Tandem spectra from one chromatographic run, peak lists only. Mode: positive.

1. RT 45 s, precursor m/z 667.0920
Tall [40-100%]: [622.027]
Medium [10-40%]: [280.013 440.189 475.989 492.905 624.146]
Short [0-10%]: [195.028 204.965 245.938 268.890 271.009 316.892 450.110 501.918]

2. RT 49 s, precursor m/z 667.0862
Tall [40-100%]: [622.026]
Medium [10-40%]: [356.938 393.965 623.025]
Short [0-10%]: [201.826 210.915 248.904 289.934 384.877 478.973 518.016 618.872 624.013 626.555]

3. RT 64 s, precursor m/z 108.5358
Tall [40-100%]: [87.004 96.005]
Medium [10-40%]: [91.005]

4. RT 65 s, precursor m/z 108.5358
Tall [40-100%]: [87.004 101.010 105.015]
Medium [10-40%]: [84.946]

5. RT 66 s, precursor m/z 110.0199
Tall [40-100%]: [87.002 96.012]
Medium [10-40%]: [78.026 99.013]

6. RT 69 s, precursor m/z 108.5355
Tall [40-100%]: [77.999 85.992 87.003 96.008]

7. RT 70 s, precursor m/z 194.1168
Tall [40-100%]: [194.115]
Medium [10-40%]: [92.901 113.937 116.972 135.041 136.954 147.095 151.935 164.041 176.013 180.997 188.964]
Short [0-10%]: [142.978 172.050]

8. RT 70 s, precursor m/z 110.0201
Tall [40-100%]: [87.003]
Medium [10-40%]: [95.009 96.006 99.013 105.016 107.019 110.018]

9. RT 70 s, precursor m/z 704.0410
Tall [40-100%]: [644.013]
Medium [10-40%]: [592.278 594.776 622.021 643.951 645.021]
Short [0-10%]: [245.938 251.961 386.823 451.296 494.892 542.844 554.843 644.076]

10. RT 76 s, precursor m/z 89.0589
Tall [40-100%]: [89.059]

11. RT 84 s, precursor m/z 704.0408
Tall [40-100%]: [644.002]
Medium [10-40%]: [232.035 251.975 382.924 461.856 582.780 645.016]
Short [0-10%]: [230.838 275.106 342.992 411.338 556.766 558.031 669.594]

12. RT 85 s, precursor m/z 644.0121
Tall [40-100%]: [644.011]
Medium [10-40%]: [562.776]
Short [0-10%]: [312.882 337.214 350.928 429.055 517.950 561.893 577.964 586.820 598.208 599.787 617.248 641.508]

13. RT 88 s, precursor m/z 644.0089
Tall [40-100%]: [644.013]
Medium [10-40%]: [288.936]
Short [0-10%]: [248.973 327.809 328.920 332.932 339.059 436.481 455.873 456.968 470.031 470.890 498.881 601.944]

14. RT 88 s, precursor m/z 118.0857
Tall [40-100%]: [118.086]
Medium [10-40%]: [108.024]
Short [0-10%]: [98.969]

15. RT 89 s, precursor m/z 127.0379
Tall [40-100%]: [127.037]
Medium [10-40%]: [84.960 102.971 115.031 123.045]

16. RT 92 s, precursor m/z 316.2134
Tall [40-100%]: [149.060 316.212]
Medium [10-40%]: [102.087 179.106 216.008 226.867 270.029]
Short [0-10%]: [107.070 119.085 124.122 216.865 237.077 258.118 313.199]

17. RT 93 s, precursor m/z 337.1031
Tall [40-100%]: [337.103]
Medium [10-40%]: [252.973]
Short [0-10%]: [186.125 225.878 227.132 278.918 312.917 331.209]

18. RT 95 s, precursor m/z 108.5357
Tall [40-100%]: [87.004 96.008]
Medium [10-40%]: [95.015]
Short [0-10%]: [86.006 95.033 98.013 99.948 100.121]

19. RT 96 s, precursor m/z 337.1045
Tall [40-100%]: [337.109]
Medium [10-40%]: [123.050 140.069 242.864 243.996]
Short [0-10%]: [112.989 170.194 232.170 260.902 274.905 277.213 278.889 278.972 299.172]

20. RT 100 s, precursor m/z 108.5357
Tall [40-100%]: [77.994 96.007]

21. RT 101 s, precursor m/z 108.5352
Tall [40-100%]: [87.004]
Medium [10-40%]: [87.118 96.007 99.014]

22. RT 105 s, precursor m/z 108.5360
Tall [40-100%]: [77.996 87.001 96.010]
Medium [10-40%]: [81.067 86.007 97.943]

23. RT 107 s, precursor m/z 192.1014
Tall [40-100%]: [192.102]
Medium [10-40%]: [167.949]
Short [0-10%]: [105.942 133.058 135.050 150.098 151.978 159.027 164.948 167.976 175.120 181.039 181.961 184.072]

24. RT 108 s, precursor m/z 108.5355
Tall [40-100%]: [86.007 86.023 87.003 96.015]

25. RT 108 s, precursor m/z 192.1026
Tall [40-100%]: [192.099]
Medium [10-40%]: [135.047]
Short [0-10%]: [88.036 149.085 150.095 173.052 174.089 188.977]

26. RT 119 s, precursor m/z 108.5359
Tall [40-100%]: [96.008]
Medium [10-40%]: [80.048 87.002 105.014]

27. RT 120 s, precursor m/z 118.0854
Tall [40-100%]: [118.086]
Short [0-10%]: [75.057 99.044]

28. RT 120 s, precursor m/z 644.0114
Tall [40-100%]: [644.015]
Medium [10-40%]: [641.006]
Short [0-10%]: [242.875 321.004 337.098 359.256 382.081 456.099 480.822 516.437 523.029 544.509 573.909 622.018]

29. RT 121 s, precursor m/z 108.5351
Tall [40-100%]: [86.008 87.005 96.006]
Medium [10-40%]: [99.010]

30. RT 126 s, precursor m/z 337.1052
Tall [40-100%]: [337.101]
Medium [10-40%]: [161.089 263.078 331.215 332.930 335.180]
Short [0-10%]: [214.861 224.920 245.033 277.176 283.085 295.197 299.134 305.346]

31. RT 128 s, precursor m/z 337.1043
Tall [40-100%]: [337.105]
Medium [10-40%]: [266.037 287.961]
Short [0-10%]: [105.033 132.990 202.838 203.044 238.998 240.020 260.982 299.143 306.810 312.939]

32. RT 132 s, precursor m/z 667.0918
Tall [40-100%]: [622.030]
Medium [10-40%]: [226.950 285.947 307.949 308.858 329.964 392.189 457.978 476.978 492.792 540.004 581.358 615.050 623.021]

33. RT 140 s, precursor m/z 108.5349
Tall [40-100%]: [87.004]
Medium [10-40%]: [86.902 88.008 95.013 96.012]

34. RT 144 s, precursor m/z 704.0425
Tall [40-100%]: [644.013]
Medium [10-40%]: [223.062 335.037 370.116 506.406 620.299 639.790 645.010 651.896 661.967]
Short [0-10%]: [423.184 424.885 500.005 575.221]

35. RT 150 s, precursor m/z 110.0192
Tall [40-100%]: [87.005 96.008 110.019]
Medium [10-40%]: [88.006 98.003 99.015 99.949 100.030 107.017 108.018]

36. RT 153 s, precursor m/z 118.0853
Tall [40-100%]: [118.084]
Medium [10-40%]: [96.995]
Short [0-10%]: [76.928]

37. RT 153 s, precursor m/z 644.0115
Tall [40-100%]: [644.007]
Medium [10-40%]: [640.997]
Short [0-10%]: [274.970 282.877 298.996 345.183 422.894 434.410 443.039 481.688 489.809 561.892 569.292 582.839]

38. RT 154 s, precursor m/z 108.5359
Tall [40-100%]: [98.512]
Medium [10-40%]: [87.004 96.005 97.514 99.532]
Short [0-10%]: [106.017 106.530]

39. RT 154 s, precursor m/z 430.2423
Tall [40-100%]: [430.238]
Medium [10-40%]: [167.993 216.121 220.998 233.227 272.008]
Short [0-10%]: [158.922 217.130 355.911 369.911 373.339 404.887 423.852 428.179]

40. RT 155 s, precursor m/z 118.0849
Tall [40-100%]: [118.085]
Medium [10-40%]: [103.999]

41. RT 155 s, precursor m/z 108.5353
Tall [40-100%]: [85.999 87.003 99.014]
Medium [10-40%]: [96.007 105.029]

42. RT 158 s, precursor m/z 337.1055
Tall [40-100%]: [337.107]
Medium [10-40%]: [154.048 238.159 293.000 309.096 329.185]
Short [0-10%]: [138.094 148.050 172.955 261.047 276.002 286.853 299.159 310.915]

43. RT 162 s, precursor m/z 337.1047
Tall [40-100%]: [337.102]
Medium [10-40%]: [286.866]
Short [0-10%]: [209.015 210.932 221.115 242.953 251.096 252.969 265.130 268.123 281.052 288.998 332.940 335.212]

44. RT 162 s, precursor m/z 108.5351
Tall [40-100%]: [77.998 87.000 95.010 96.006 105.015]
Medium [10-40%]: [90.947]

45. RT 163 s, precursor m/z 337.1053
Tall [40-100%]: [337.103]
Medium [10-40%]: [300.935]
Short [0-10%]: [133.984 151.097 193.000 208.982 217.058 264.961 277.024 295.075 315.868 316.996 319.290 321.085]

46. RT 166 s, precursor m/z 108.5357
Tall [40-100%]: [96.009]
Medium [10-40%]: [81.033 87.000 96.027 99.015 105.012]

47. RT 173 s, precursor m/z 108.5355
Tall [40-100%]: [87.004]
Medium [10-40%]: [95.008 96.010 97.903 105.016]

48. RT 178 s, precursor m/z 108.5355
Tall [40-100%]: [87.003 98.512]
Medium [10-40%]: [89.504 96.008 97.512]
Short [0-10%]: [100.175]

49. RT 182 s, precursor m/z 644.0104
Tall [40-100%]: [644.010]
Medium [10-40%]: [398.920]
Short [0-10%]: [186.985 189.019 206.930 253.951 275.946 426.918 477.833 488.110 549.022 557.961 599.375 626.129]

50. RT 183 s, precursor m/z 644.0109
Tall [40-100%]: [644.013]
Short [0-10%]: [318.778 330.990 333.007 343.096 386.789 454.973 480.922 509.929 543.227 598.890 613.170 620.920 640.277]

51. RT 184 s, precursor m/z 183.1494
Tall [40-100%]: [156.137 159.967 183.151]
Medium [10-40%]: [81.069 83.049 97.967 131.979 141.956 161.101 177.007 177.982]
Short [0-10%]: [101.040 157.138 163.937]

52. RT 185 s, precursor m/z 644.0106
Tall [40-100%]: [644.011]
Medium [10-40%]: [189.963 232.978 369.224 538.878 602.023 609.695]
Short [0-10%]: [370.919 386.967 417.016 484.771 527.425 600.988 622.044]

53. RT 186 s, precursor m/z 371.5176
Tall [40-100%]: [218.909 221.052 251.919 270.921 292.858 296.047 321.969 327.955 330.724 336.865 336.911 359.976 360.287 369.024]

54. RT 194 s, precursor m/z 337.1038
Tall [40-100%]: [337.104]
Medium [10-40%]: [335.218]
Short [0-10%]: [89.060 156.134 173.010 197.885 244.068 265.059 274.020 274.936 282.942 283.004 317.039 322.078]

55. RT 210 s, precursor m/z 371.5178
Tall [40-100%]: [183.083 226.021 246.919 276.942 299.996 300.979 332.948 339.004 348.995 355.426 359.007]
Medium [10-40%]: [265.941 348.001 369.015]

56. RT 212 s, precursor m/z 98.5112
Tall [40-100%]: [86.008 96.006]

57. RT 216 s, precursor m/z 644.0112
Tall [40-100%]: [644.005]
Medium [10-40%]: [641.009]
Short [0-10%]: [191.959 216.860 230.905 297.002 340.983 508.848 523.881 534.895 549.511 558.624 560.899 602.012]

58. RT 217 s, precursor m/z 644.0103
Tall [40-100%]: [644.018]
Medium [10-40%]: [98.926 259.889 524.052 640.992]
Short [0-10%]: [273.878 329.964 372.086 397.962 442.867 487.814 500.759 553.281 617.970]

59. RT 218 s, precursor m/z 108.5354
Tall [40-100%]: [86.006 87.003 96.007 103.017]

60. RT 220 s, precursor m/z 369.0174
Tall [40-100%]: [147.067 160.042 215.916 235.065 247.942 287.895 291.968 322.078 331.053 333.021 339.228 339.739 348.695 355.213]

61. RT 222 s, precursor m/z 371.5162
Tall [40-100%]: [168.028 219.018 267.128 275.154 297.986 308.989 314.906 323.372 330.960 338.720 338.991 358.020 366.423 369.017]

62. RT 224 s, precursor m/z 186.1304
Tall [40-100%]: [163.114 186.130]
Medium [10-40%]: [79.018 84.960 127.094 128.938 145.105 163.932 164.053 164.114 170.021 181.124 181.970 182.024]

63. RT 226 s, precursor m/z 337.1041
Tall [40-100%]: [337.103]
Short [0-10%]: [128.962 162.976 186.989 199.005 208.971 236.910 246.144 273.047 276.919 290.034 294.963 335.215]

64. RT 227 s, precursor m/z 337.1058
Tall [40-100%]: [337.106]
Medium [10-40%]: [83.047 158.925 221.117 285.074 313.152 332.995]
Short [0-10%]: [195.014 227.172 246.021 273.944 276.044 294.969 316.994]

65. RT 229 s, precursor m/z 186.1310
Tall [40-100%]: [163.114 181.128]
Medium [10-40%]: [113.962 121.077 125.985 127.088 137.053 143.033 145.100 181.021]
Short [0-10%]: [136.995 144.087 150.986 157.092]

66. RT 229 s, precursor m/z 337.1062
Tall [40-100%]: [337.106]
Short [0-10%]: [121.090 138.032 145.052 243.974 260.034 275.947 277.075 277.104 278.957 283.080 284.019 295.186 308.912]

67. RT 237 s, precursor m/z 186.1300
Tall [40-100%]: [163.114]
Medium [10-40%]: [79.019 117.979 145.102 146.109 175.017 181.125 186.127]
Short [0-10%]: [93.032 109.974 145.069 164.118 167.088 169.085]

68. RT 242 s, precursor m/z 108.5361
Tall [40-100%]: [98.510]
Medium [10-40%]: [87.000 96.006 97.338]
Short [0-10%]: [105.010]

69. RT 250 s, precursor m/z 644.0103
Tall [40-100%]: [644.011]
Short [0-10%]: [181.072 228.891 366.113 472.738 483.515 514.543 518.737 533.846 535.394 536.415 579.972 624.286 641.004]

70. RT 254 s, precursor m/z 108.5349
Tall [40-100%]: [96.008]
Medium [10-40%]: [78.001 86.008 87.119]

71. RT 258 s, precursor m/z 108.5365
Tall [40-100%]: [98.512]
Medium [10-40%]: [96.009]
Short [0-10%]: [89.502 97.513 99.010 105.009]

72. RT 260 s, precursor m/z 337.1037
Tall [40-100%]: [337.103]
Medium [10-40%]: [85.102 184.172 221.960]
Short [0-10%]: [128.077 155.001 174.985 210.915 214.917 278.059 299.362 327.120 335.050 335.218]

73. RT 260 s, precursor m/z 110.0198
Tall [40-100%]: [87.005 96.008]
Medium [10-40%]: [88.021 98.017 99.007 105.011 110.019]

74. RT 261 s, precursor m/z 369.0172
Tall [40-100%]: [142.045 147.059 202.943 247.938 251.984 254.925 264.951 281.040 289.023 308.192 308.913 349.000 357.995 360.010]

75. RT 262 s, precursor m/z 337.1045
Tall [40-100%]: [337.103]
Medium [10-40%]: [322.917]
Short [0-10%]: [115.034 150.021 185.067 221.118 234.906 235.178 242.999 247.049 297.012 306.849 321.180 329.015]

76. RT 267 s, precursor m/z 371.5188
Tall [40-100%]: [155.004 177.935 191.875 223.978 297.730 298.030 302.929 312.957 332.908 345.978 346.025 349.002 358.018 369.301]

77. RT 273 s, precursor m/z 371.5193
Tall [40-100%]: [201.016 245.914 265.972 274.923 276.917 287.992 304.992 311.922 316.202 319.997 348.008 349.006 360.000 369.011]

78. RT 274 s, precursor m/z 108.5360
Tall [40-100%]: [87.004 96.009]
Medium [10-40%]: [103.953 106.016]

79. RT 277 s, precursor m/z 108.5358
Tall [40-100%]: [78.003 87.005]
Medium [10-40%]: [98.919]

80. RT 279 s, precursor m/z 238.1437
Tall [40-100%]: [178.121]
Medium [10-40%]: [136.115 179.129 208.096]

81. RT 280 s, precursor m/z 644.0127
Tall [40-100%]: [644.014]
Medium [10-40%]: [273.879 435.959 493.810 584.086 603.026 641.664]
Short [0-10%]: [82.020 289.152 318.907 362.820 540.897 584.414 640.991]

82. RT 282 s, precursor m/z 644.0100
Tall [40-100%]: [644.012]
Medium [10-40%]: [233.901 375.874 432.903 533.004]
Short [0-10%]: [151.972 211.932 431.816 459.829 490.927 550.446 596.897 621.932 640.997]

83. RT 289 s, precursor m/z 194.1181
Tall [40-100%]: [194.115]
Medium [10-40%]: [101.059 133.971 135.044 146.995 159.063 188.916]
Short [0-10%]: [116.999 151.949]

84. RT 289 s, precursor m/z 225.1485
Tall [40-100%]: [225.150]
Medium [10-40%]: [195.100 210.125]
Short [0-10%]: [118.916 158.999 184.985 185.206 186.954 201.003]

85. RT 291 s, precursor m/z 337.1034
Tall [40-100%]: [337.104]
Medium [10-40%]: [83.089 193.005 214.999 216.093 233.915 237.029 273.000 277.140 284.939 291.102 318.334 319.300 331.222]

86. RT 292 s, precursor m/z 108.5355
Tall [40-100%]: [87.003]
Medium [10-40%]: [77.005 96.007]

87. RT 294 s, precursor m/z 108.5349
Tall [40-100%]: [86.007 87.000 96.009 98.014]

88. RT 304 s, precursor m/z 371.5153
Tall [40-100%]: [317.980 358.010 360.008 369.353]
Medium [10-40%]: [182.039 239.874 272.900 285.976 292.916 349.002 351.143 357.435 359.251 361.044]

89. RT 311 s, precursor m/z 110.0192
Tall [40-100%]: [87.004 95.018 96.010]
Medium [10-40%]: [88.025 96.102 99.008]

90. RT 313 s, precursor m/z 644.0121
Tall [40-100%]: [644.008]
Medium [10-40%]: [483.230 563.561 618.492 641.007]
Short [0-10%]: [102.066 194.939 221.120 275.023 372.803 397.923 403.728 539.340 601.896]

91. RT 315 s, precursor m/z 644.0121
Tall [40-100%]: [644.007]
Medium [10-40%]: [318.952 451.842]
Short [0-10%]: [169.131 280.896 342.228 473.211 474.872 478.980 507.561 582.953 609.008 625.430 626.591]

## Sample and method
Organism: Homo sapiens
Instrument: maXis
Sample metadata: blank or medium control
Extract: ethyl acetate and methanol
Clinical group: cystic fibrosis
Method: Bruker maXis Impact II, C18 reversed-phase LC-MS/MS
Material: sputum
Project: Longitudinal CF Sputum Samples
